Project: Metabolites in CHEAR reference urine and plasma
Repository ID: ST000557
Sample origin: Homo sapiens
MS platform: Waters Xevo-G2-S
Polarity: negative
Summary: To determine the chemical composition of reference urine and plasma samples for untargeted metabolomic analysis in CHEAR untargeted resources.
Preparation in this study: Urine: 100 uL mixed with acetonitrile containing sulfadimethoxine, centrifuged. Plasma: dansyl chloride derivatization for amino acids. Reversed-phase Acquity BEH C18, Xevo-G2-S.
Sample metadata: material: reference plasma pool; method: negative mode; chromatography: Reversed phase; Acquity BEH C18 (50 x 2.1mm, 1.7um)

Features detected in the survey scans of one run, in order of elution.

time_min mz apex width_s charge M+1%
7.66 380.994 2.5e3 12 - -
7.66 228.989 2.2e3 9 - -
7.66 604.907 2.1e3 16 - -
7.68 346.838 3.2e3 9 - -
7.68 412.996 2.4e3 24 - -
7.68 593.882 2.3e3 12 - -
7.68 326.991 2.0e3 10 - -
7.70 190.997 6.9e3 31 - -
7.70 747.892 2.7e3 6 - -
7.70 230.988 2.6e3 18 - -
7.70 291.002 2.4e3 14 - -
7.70 296.999 2.3e3 24 - -
7.70 314.990 2.2e3 12 - -
7.70 473.960 2.1e3 20 - -
7.70 272.993 2.0e3 10 - -
7.71 689.011 3.5e3 7 - -
7.71 254.984 3.4e3 21 - -
7.71 276.992 2.6e3 11 - -
7.71 468.996 2.6e3 8 - -
7.71 192.991 2.4e3 23 - -
7.71 364.993 2.4e3 19 - -
7.71 190.931 2.1e3 23 - -
7.71 184.932 2.1e3 21 - -
7.71 275.012 2.1e3 16 - -
7.71 499.003 2.0e3 20 - -
7.73 304.984 2.9e3 11 - -
7.73 116.928 2.8e3 101 - -
7.73 316.045 2.8e3 16 - -
7.73 330.869 2.4e3 10 - -
7.73 209.029 2.3e3 19 - -
7.73 212.939 2.0e3 16 - -
7.73 406.999 2.0e3 18 - -
7.73 386.994 2.0e3 13 - -
7.75 593.856 3.6e3 17 - -
7.75 463.950 3.2e3 9 - -
7.75 378.999 3.0e3 18 - -
7.75 298.993 2.9e3 13 - -
7.75 194.905 2.8e3 19 - -
7.75 464.998 2.4e3 8 - -
7.75 524.944 2.3e3 17 - -
7.75 322.999 2.3e3 10 - -
7.77 340.007 5.3e3 6 - -
7.77 216.912 4.1e3 24 - -
7.77 390.999 3.3e3 19 - -
7.77 278.985 2.3e3 18 - -
7.77 401.005 2.3e3 24 - -
7.77 439.010 2.2e3 13 - -
7.77 186.928 2.0e3 7 - -
7.77 112.012 2.0e3 23 - -
7.77 587.007 1.9e3 6 - -
7.79 152.897 6.9e3 35 - -
7.79 206.974 4.9e3 13 - -
7.79 264.986 2.5e3 18 - -
7.79 691.834 2.5e3 18 - -
7.79 208.919 2.5e3 10 - -
7.79 339.989 2.5e3 5 - -
7.79 485.002 2.1e3 12 - -
7.79 269.004 2.0e3 13 - -
7.79 555.017 1.9e3 12 - -
7.80 416.999 3.3e3 14 - -
7.80 495.985 2.9e3 16 - -
7.80 259.001 2.7e3 31 - -
7.80 294.993 2.7e3 13 - -
7.80 382.997 2.5e3 6 - -
7.80 266.988 2.4e3 21 - -
7.80 212.928 2.1e3 6 - -
7.80 330.994 2.0e3 20 - -
7.80 371.015 1.9e3 7 - -
7.80 339.015 1.9e3 17 - -
7.80 381.023 1.9e3 18 - -
7.80 471.006 1.9e3 10 - -
7.82 98.956 5.3e3 47 - -
7.82 558.899 4.1e3 30 - -
7.82 350.990 3.0e3 10 - -
7.82 368.989 2.6e3 7 - -
7.82 317.003 2.5e3 13 - -
7.82 309.002 2.2e3 14 - -
7.82 202.996 2.2e3 7 - -
7.82 333.009 2.1e3 22 - -
7.82 324.988 2.1e3 20 - -
7.82 519.009 1.9e3 5 - -
7.84 346.844 3.2e3 8 - -
7.84 473.012 2.4e3 18 - -
7.84 356.993 2.3e3 20 - -
7.84 322.993 2.2e3 9 - -
7.84 353.016 2.2e3 12 - -
7.84 445.008 2.1e3 8 - -
7.84 281.001 2.1e3 18 - -
7.84 489.008 2.1e3 9 - -
7.84 218.900 2.1e3 9 - -
7.84 196.986 2.0e3 12 - -
7.84 230.983 2.0e3 6 - -
7.85 547.959 9.5e3 35 - -
7.85 173.009 6.0e3 35 - -
7.85 426.018 3.2e3 18 - -
7.85 358.997 2.7e3 5 - -
7.85 247.006 2.5e3 4 - -
7.85 441.001 2.3e3 12 - -
7.85 136.984 2.1e3 36 - -
7.85 422.995 2.1e3 18 - -
7.85 243.860 2.0e3 20 - -
7.87 260.886 3.1e3 8 - -
7.87 254.982 2.5e3 6 - -
7.87 178.976 2.4e3 6 - -
7.87 341.012 2.4e3 10 - -
7.87 290.996 2.4e3 12 - -
7.87 450.998 2.4e3 13 - -
7.87 318.984 2.3e3 16 - -
7.89 627.924 2.8e3 18 - -
7.89 242.986 2.7e3 22 - -
7.89 1110.896 2.4e3 8 - -
7.89 129.020 2.4e3 35 - -
7.89 292.991 2.4e3 18 - -
7.89 688.984 2.1e3 11 - -
7.89 455.008 2.0e3 5 - -
7.89 178.987 1.9e3 19 - -
7.90 180.974 7.2e3 90 - -
7.90 593.873 2.8e3 8 - -
7.90 687.021 2.0e3 10 - -
7.92 288.986 2.1e3 6 - -
7.92 349.021 2.1e3 12 - -
7.92 208.917 1.9e3 10 - -
7.94 348.993 3.6e3 7 - -
7.94 314.995 2.6e3 5 - -
7.94 604.911 2.2e3 13 - -
7.94 513.014 2.0e3 8 - -
7.94 246.994 2.0e3 14 - -
7.94 184.986 2.0e3 14 - -
7.95 340.996 3.3e3 8 - -
7.95 184.941 2.6e3 11 - -
7.95 495.997 2.4e3 9 - -
7.95 432.996 2.2e3 5 - -
7.95 366.989 1.9e3 9 - -
7.97 210.920 3.5e3 10 - -
7.97 218.890 3.0e3 5 - -
7.97 276.849 2.4e3 8 - -
7.97 348.986 2.0e3 9 - -
7.97 192.992 2.0e3 7 - -
7.99 178.979 3.0e3 4 - -
7.99 352.999 2.8e3 9 - -
7.99 87.009 2.6e3 39 - -
7.99 403.010 2.5e3 8 - -
7.99 315.010 2.2e3 9 - -
